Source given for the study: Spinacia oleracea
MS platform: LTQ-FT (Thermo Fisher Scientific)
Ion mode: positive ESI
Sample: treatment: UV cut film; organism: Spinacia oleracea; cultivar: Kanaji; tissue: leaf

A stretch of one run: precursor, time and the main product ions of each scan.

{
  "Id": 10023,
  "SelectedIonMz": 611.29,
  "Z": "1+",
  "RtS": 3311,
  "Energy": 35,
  "mz": [578.20, 450.24, 449.22, 448.21, 437.20, 399.19, 398.18, 397.21, 366.20, 195.18],
  "intensity": [311, 162, 999, 410, 118, 150, 903, 403, 118, 159]
}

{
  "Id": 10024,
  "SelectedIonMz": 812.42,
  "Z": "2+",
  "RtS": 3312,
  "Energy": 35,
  "mz": [1166.45, 1165.48, 788.98, 737.97, 737.34, 736.66, 723.60, 681.48, 680.85, 680.16],
  "intensity": [259, 176, 269, 342, 999, 365, 191, 223, 621, 377]
}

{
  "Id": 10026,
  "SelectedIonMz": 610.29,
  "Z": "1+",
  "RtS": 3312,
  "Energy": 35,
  "mz": [577.17, 449.21, 448.20, 436.23, 398.21, 397.18, 368.34, 365.22, 236.19, 195.12],
  "intensity": [220, 218, 999, 108, 212, 931, 97, 137, 86, 180]
}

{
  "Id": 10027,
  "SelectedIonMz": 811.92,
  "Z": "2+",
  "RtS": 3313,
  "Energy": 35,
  "mz": [1222.49, 1165.48, 1164.50, 788.48, 737.45, 736.72, 722.78, 681.04, 680.25, 666.25],
  "intensity": [129, 236, 112, 195, 444, 999, 167, 262, 728, 206]
}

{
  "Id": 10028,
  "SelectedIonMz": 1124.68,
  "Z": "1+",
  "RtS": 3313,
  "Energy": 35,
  "mz": [1106.59, 1105.58, 1096.66, 1067.62, 1066.57, 1065.52, 1038.62, 1037.59, 995.57, 994.56],
  "intensity": [266, 226, 36, 40, 939, 999, 57, 52, 84, 72]
}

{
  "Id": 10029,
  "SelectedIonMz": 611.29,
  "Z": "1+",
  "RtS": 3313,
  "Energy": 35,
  "mz": [578.30, 450.13, 449.16, 448.18, 437.13, 399.31, 398.19, 397.21, 366.26, 195.05],
  "intensity": [279, 187, 999, 393, 130, 167, 943, 395, 121, 154]
}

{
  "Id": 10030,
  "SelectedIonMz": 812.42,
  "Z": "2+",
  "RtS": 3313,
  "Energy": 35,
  "mz": [1166.49, 789.00, 738.00, 737.39, 736.75, 723.58, 681.54, 680.84, 680.20, 667.10],
  "intensity": [280, 327, 475, 999, 483, 204, 300, 688, 393, 300]
}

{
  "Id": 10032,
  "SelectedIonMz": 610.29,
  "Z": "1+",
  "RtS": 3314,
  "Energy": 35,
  "mz": [578.30, 577.19, 449.20, 448.18, 436.27, 398.23, 397.19, 368.19, 365.20, 195.18],
  "intensity": [102, 166, 273, 999, 144, 254, 872, 108, 98, 150]
}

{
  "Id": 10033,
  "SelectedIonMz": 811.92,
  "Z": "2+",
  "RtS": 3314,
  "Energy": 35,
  "mz": [1222.56, 1166.50, 1165.47, 788.27, 737.43, 736.75, 722.83, 680.86, 680.19, 666.22],
  "intensity": [143, 125, 278, 147, 521, 999, 192, 286, 720, 238]
}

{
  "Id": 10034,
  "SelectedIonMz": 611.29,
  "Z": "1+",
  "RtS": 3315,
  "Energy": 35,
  "mz": [578.25, 450.29, 449.22, 448.19, 437.16, 399.24, 398.25, 397.27, 366.27, 195.10],
  "intensity": [273, 202, 999, 399, 105, 175, 896, 418, 127, 152]
}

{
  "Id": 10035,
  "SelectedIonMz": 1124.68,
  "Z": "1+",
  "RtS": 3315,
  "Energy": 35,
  "mz": [1106.57, 1105.57, 1096.57, 1067.59, 1066.56, 1065.53, 1038.64, 1037.66, 995.58, 994.71],
  "intensity": [275, 150, 36, 52, 999, 611, 61, 42, 65, 74]
}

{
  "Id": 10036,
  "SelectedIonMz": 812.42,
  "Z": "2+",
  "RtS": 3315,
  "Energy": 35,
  "mz": [1166.54, 1165.44, 789.11, 737.93, 737.32, 736.69, 681.03, 680.22, 667.43, 666.65],
  "intensity": [257, 244, 293, 853, 821, 520, 999, 365, 215, 312]
}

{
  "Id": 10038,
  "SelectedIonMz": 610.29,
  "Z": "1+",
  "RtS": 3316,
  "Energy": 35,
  "mz": [577.23, 449.19, 448.21, 436.09, 398.23, 397.21, 368.18, 365.23, 236.13, 195.12],
  "intensity": [213, 216, 999, 134, 221, 927, 103, 126, 79, 156]
}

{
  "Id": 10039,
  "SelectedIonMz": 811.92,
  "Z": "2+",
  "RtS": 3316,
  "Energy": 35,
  "mz": [1222.54, 1165.51, 788.29, 737.08, 736.40, 722.75, 680.97, 680.20, 667.00, 666.26],
  "intensity": [108, 218, 158, 999, 177, 139, 314, 555, 102, 222]
}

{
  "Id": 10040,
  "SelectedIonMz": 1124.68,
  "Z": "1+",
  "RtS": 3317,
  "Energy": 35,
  "mz": [1106.64, 1105.66, 1067.64, 1066.54, 1065.54, 1038.58, 1037.58, 995.60, 994.59, 864.52],
  "intensity": [263, 190, 45, 999, 762, 58, 40, 83, 71, 35]
}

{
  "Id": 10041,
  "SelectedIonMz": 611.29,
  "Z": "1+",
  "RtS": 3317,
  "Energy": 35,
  "mz": [578.26, 450.25, 449.18, 448.15, 399.22, 398.24, 397.25, 369.15, 366.24, 195.10],
  "intensity": [280, 147, 999, 415, 159, 894, 390, 102, 136, 172]
}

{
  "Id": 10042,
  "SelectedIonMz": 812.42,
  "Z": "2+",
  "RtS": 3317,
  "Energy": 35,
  "mz": [1166.49, 1165.52, 794.09, 788.94, 737.99, 737.16, 723.59, 680.95, 680.17, 666.85],
  "intensity": [183, 141, 108, 227, 229, 999, 126, 541, 280, 141]
}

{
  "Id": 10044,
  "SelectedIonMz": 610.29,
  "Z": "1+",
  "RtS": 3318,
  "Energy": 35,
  "mz": [577.22, 449.12, 448.17, 436.14, 398.27, 397.21, 368.11, 365.24, 236.12, 195.11],
  "intensity": [208, 231, 999, 119, 222, 867, 107, 143, 79, 176]
}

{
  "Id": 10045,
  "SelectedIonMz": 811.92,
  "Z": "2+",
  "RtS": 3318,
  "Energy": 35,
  "mz": [1222.52, 1165.57, 788.58, 737.46, 736.70, 722.79, 681.02, 680.23, 666.91, 666.21],
  "intensity": [162, 229, 204, 638, 999, 172, 325, 718, 135, 213]
}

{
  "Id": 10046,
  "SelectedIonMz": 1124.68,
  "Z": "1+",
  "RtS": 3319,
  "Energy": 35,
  "mz": [1106.61, 1105.60, 1067.55, 1066.59, 1065.59, 1038.55, 1037.51, 995.54, 994.48, 864.46],
  "intensity": [262, 191, 52, 999, 838, 64, 48, 80, 75, 36]
}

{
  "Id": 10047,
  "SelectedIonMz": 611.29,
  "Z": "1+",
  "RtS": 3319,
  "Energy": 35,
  "mz": [578.21, 450.22, 449.15, 448.16, 437.19, 399.30, 398.26, 397.19, 366.26, 195.09],
  "intensity": [333, 155, 999, 437, 119, 121, 887, 410, 150, 144]
}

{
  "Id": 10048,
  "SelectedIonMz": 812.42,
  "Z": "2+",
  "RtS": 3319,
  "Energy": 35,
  "mz": [1167.43, 794.58, 789.39, 737.91, 737.09, 724.00, 681.21, 680.18, 667.13, 666.28],
  "intensity": [187, 187, 304, 999, 738, 188, 866, 250, 239, 187]
}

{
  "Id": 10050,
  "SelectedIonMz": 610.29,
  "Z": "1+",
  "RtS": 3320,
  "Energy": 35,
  "mz": [577.21, 449.22, 448.19, 436.21, 398.32, 397.20, 368.21, 365.21, 236.24, 195.16],
  "intensity": [208, 234, 999, 139, 212, 914, 100, 139, 72, 180]
}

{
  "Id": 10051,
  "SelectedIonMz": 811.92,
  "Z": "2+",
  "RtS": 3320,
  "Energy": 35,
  "mz": [1222.49, 1165.48, 788.49, 737.45, 736.72, 722.84, 681.02, 680.24, 666.97, 666.20],
  "intensity": [126, 241, 217, 485, 999, 158, 252, 705, 115, 194]
}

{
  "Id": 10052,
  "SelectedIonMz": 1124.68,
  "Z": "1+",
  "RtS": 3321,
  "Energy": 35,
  "mz": [1106.57, 1105.59, 1095.53, 1066.58, 1065.59, 1038.59, 1037.66, 995.58, 994.56, 863.44],
  "intensity": [230, 241, 42, 908, 999, 51, 56, 86, 97, 51]
}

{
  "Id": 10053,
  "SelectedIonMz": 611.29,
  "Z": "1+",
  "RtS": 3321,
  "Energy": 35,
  "mz": [578.31, 450.22, 449.22, 448.23, 437.21, 399.21, 398.23, 397.24, 366.23, 195.18],
  "intensity": [265, 167, 999, 434, 127, 148, 896, 359, 129, 146]
}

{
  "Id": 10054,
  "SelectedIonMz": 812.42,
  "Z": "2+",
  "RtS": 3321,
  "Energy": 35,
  "mz": [1166.51, 1165.50, 789.01, 737.56, 736.82, 723.63, 681.46, 680.81, 680.20, 667.08],
  "intensity": [200, 148, 236, 999, 422, 172, 284, 413, 272, 211]
}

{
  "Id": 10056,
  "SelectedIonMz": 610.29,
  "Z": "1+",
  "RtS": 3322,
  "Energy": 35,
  "mz": [578.31, 577.21, 449.28, 448.21, 436.13, 398.23, 397.18, 368.14, 365.14, 195.10],
  "intensity": [86, 194, 240, 999, 125, 187, 808, 110, 124, 167]
}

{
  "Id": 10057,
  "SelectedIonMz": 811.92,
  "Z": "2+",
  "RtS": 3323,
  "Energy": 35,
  "mz": [1222.49, 1165.52, 1164.67, 788.31, 737.11, 736.50, 722.83, 681.00, 680.24, 666.20],
  "intensity": [109, 176, 112, 127, 999, 279, 164, 215, 626, 181]
}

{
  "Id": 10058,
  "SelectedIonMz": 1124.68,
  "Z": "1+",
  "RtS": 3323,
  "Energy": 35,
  "mz": [1106.60, 1105.59, 1067.67, 1066.58, 1065.56, 1038.65, 1037.52, 995.60, 994.58, 863.41],
  "intensity": [231, 220, 36, 895, 999, 64, 48, 70, 82, 49]
}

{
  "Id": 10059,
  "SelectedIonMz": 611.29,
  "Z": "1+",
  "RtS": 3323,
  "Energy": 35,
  "mz": [578.20, 450.21, 449.19, 448.20, 437.17, 399.30, 398.22, 397.21, 366.23, 195.13],
  "intensity": [261, 175, 999, 456, 120, 138, 876, 379, 117, 167]
}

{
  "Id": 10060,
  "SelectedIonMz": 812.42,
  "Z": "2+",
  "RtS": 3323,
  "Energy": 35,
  "mz": [794.67, 789.34, 737.92, 737.31, 736.71, 723.70, 681.40, 680.60, 667.45, 666.60],
  "intensity": [190, 284, 999, 394, 355, 229, 637, 582, 184, 271]
}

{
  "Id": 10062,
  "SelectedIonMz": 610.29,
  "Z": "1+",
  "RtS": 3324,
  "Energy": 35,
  "mz": [577.24, 449.14, 448.14, 436.10, 398.25, 397.24, 368.16, 365.24, 236.23, 195.13],
  "intensity": [184, 237, 999, 105, 203, 798, 93, 131, 73, 166]
}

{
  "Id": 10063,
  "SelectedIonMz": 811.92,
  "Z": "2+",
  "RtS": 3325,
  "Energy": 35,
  "mz": [1165.51, 1164.56, 788.29, 737.51, 736.78, 723.15, 681.03, 680.18, 666.94, 666.22],
  "intensity": [235, 111, 147, 369, 999, 198, 230, 613, 111, 199]
}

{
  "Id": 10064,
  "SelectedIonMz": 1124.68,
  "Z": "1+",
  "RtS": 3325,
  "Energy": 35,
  "mz": [1106.59, 1105.62, 1096.58, 1067.70, 1066.58, 1065.56, 1038.69, 1037.58, 995.52, 994.53],
  "intensity": [258, 139, 35, 58, 999, 550, 44, 36, 78, 72]
}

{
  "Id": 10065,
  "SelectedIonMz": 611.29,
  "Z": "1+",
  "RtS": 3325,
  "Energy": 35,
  "mz": [578.24, 450.20, 449.19, 448.18, 437.12, 399.26, 398.25, 397.19, 366.22, 195.11],
  "intensity": [250, 153, 999, 455, 119, 137, 892, 373, 142, 163]
}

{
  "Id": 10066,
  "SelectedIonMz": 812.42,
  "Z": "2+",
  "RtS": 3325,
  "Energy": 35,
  "mz": [1166.44, 1165.50, 794.67, 789.17, 737.92, 737.15, 723.15, 681.05, 680.19, 666.67],
  "intensity": [243, 180, 207, 345, 947, 979, 253, 999, 360, 299]
}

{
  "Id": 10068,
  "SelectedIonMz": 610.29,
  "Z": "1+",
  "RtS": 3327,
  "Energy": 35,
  "mz": [577.24, 449.29, 448.20, 436.13, 398.21, 397.23, 368.19, 365.22, 236.20, 195.11],
  "intensity": [192, 238, 999, 137, 204, 852, 105, 126, 82, 168]
}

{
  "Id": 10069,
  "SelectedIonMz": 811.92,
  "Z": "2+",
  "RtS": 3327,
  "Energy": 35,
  "mz": [1222.47, 1165.52, 794.02, 788.50, 737.11, 736.48, 722.83, 680.96, 680.20, 666.25],
  "intensity": [127, 205, 94, 184, 999, 231, 147, 277, 541, 217]
}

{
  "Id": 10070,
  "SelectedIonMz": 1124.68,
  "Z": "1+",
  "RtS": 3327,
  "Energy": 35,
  "mz": [1106.57, 1105.53, 1067.60, 1066.58, 1065.62, 1038.62, 1037.62, 995.54, 994.50, 863.45],
  "intensity": [268, 199, 48, 999, 908, 59, 58, 92, 75, 42]
}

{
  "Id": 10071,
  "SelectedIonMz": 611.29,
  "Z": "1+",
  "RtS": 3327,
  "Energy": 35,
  "mz": [578.20, 450.17, 449.22, 448.22, 437.15, 399.25, 398.29, 397.35, 366.25, 195.11],
  "intensity": [302, 205, 999, 464, 129, 144, 815, 467, 140, 154]
}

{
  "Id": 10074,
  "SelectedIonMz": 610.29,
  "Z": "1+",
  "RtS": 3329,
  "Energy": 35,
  "mz": [577.24, 449.21, 448.20, 436.16, 398.30, 397.19, 368.17, 365.23, 236.23, 195.13],
  "intensity": [204, 248, 999, 131, 211, 920, 107, 111, 88, 177]
}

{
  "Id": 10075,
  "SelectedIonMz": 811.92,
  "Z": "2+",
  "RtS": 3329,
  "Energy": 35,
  "mz": [1222.48, 1165.48, 788.51, 737.46, 736.74, 722.79, 681.02, 680.26, 666.95, 666.22],
  "intensity": [140, 280, 259, 626, 999, 197, 291, 744, 134, 225]
}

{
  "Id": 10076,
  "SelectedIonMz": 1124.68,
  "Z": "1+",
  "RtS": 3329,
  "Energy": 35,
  "mz": [1106.60, 1105.55, 1067.59, 1066.58, 1065.62, 1038.58, 1037.60, 995.56, 994.54, 863.43],
  "intensity": [250, 238, 43, 999, 952, 52, 52, 91, 96, 43]
}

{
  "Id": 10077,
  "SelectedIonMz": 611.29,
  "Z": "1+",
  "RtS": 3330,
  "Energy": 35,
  "mz": [578.19, 450.28, 449.19, 448.17, 437.18, 399.18, 398.21, 397.20, 366.17, 195.13],
  "intensity": [312, 160, 999, 424, 100, 125, 846, 375, 109, 151]
}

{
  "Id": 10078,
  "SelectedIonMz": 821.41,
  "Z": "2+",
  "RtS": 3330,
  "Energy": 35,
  "mz": [1246.58, 1227.49, 1226.37, 1169.47, 1133.59, 804.09, 799.05, 733.58, 682.42, 668.38],
  "intensity": [472, 432, 930, 519, 367, 898, 442, 418, 999, 705]
}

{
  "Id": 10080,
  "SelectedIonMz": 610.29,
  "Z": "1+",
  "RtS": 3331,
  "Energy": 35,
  "mz": [577.18, 449.26, 448.18, 436.04, 398.28, 397.25, 368.14, 365.23, 236.15, 195.09],
  "intensity": [165, 226, 999, 123, 208, 813, 97, 117, 76, 155]
}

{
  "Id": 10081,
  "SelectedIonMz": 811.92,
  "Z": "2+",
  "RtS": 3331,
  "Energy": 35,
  "mz": [1222.55, 1165.55, 1164.69, 788.51, 737.53, 736.76, 723.00, 680.97, 680.18, 666.23],
  "intensity": [132, 220, 131, 208, 404, 999, 238, 274, 609, 198]
}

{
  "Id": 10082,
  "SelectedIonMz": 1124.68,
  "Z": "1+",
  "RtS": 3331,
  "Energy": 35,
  "mz": [1106.60, 1105.57, 1096.68, 1067.49, 1066.62, 1065.65, 1038.61, 995.57, 994.55, 864.52],
  "intensity": [270, 47, 30, 65, 999, 322, 62, 98, 26, 28]
}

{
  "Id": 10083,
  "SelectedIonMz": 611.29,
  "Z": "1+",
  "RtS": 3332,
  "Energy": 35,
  "mz": [578.22, 450.30, 449.24, 448.19, 437.15, 399.22, 398.21, 397.25, 366.22, 195.13],
  "intensity": [261, 153, 999, 436, 109, 145, 841, 353, 164, 153]
}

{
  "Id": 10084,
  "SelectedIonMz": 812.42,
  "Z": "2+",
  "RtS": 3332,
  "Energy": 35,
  "mz": [1166.60, 1165.71, 789.12, 737.60, 736.68, 723.96, 723.12, 681.14, 680.34, 666.73],
  "intensity": [127, 150, 166, 999, 314, 120, 138, 544, 313, 175]
}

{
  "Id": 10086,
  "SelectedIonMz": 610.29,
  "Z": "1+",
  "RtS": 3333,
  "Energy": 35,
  "mz": [577.18, 449.17, 448.21, 436.07, 398.21, 397.17, 368.28, 365.20, 236.18, 195.11],
  "intensity": [202, 218, 999, 147, 251, 894, 112, 134, 92, 156]
}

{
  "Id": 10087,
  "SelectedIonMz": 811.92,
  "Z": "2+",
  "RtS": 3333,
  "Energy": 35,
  "mz": [1166.48, 1165.47, 1164.49, 788.57, 737.08, 728.14, 723.01, 680.96, 680.19, 666.55],
  "intensity": [78, 179, 86, 157, 999, 77, 166, 248, 461, 162]
}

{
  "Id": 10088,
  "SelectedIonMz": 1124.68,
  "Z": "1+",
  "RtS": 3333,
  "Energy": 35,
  "mz": [1106.61, 1105.58, 1096.51, 1067.58, 1066.59, 1065.56, 1038.59, 1037.59, 995.66, 994.55],
  "intensity": [271, 215, 41, 41, 999, 993, 67, 55, 89, 87]
}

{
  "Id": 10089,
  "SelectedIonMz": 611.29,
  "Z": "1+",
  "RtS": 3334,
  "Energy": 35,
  "mz": [578.22, 450.26, 449.21, 448.23, 437.19, 399.21, 398.22, 397.17, 366.22, 195.09],
  "intensity": [304, 184, 999, 412, 125, 147, 830, 405, 104, 160]
}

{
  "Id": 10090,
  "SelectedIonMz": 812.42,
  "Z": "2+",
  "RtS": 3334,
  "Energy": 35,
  "mz": [1166.47, 1165.49, 794.09, 788.88, 737.53, 736.80, 723.44, 680.93, 680.21, 667.11],
  "intensity": [184, 140, 148, 185, 999, 479, 191, 645, 287, 173]
}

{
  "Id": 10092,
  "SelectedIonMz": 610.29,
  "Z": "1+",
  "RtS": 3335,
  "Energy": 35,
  "mz": [577.24, 449.28, 448.20, 436.08, 398.19, 397.21, 368.18, 365.18, 236.14, 195.20],
  "intensity": [202, 270, 999, 154, 220, 812, 136, 148, 76, 176]
}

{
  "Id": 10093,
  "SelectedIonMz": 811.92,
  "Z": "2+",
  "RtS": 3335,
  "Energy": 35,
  "mz": [1222.54, 1166.53, 1165.53, 788.56, 737.49, 736.81, 722.85, 681.05, 680.25, 666.23],
  "intensity": [135, 114, 241, 234, 502, 999, 205, 292, 708, 212]
}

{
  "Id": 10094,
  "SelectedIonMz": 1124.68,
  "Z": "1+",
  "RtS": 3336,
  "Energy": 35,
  "mz": [1106.59, 1105.54, 1067.65, 1066.55, 1065.56, 1038.54, 1037.52, 995.51, 994.53, 864.48],
  "intensity": [265, 145, 49, 999, 693, 60, 46, 94, 48, 40]
}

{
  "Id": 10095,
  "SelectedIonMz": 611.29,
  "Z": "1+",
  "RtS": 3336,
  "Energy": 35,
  "mz": [578.17, 450.28, 449.20, 448.17, 437.19, 399.19, 398.20, 397.22, 366.21, 195.13],
  "intensity": [272, 165, 999, 432, 131, 134, 841, 360, 124, 139]
}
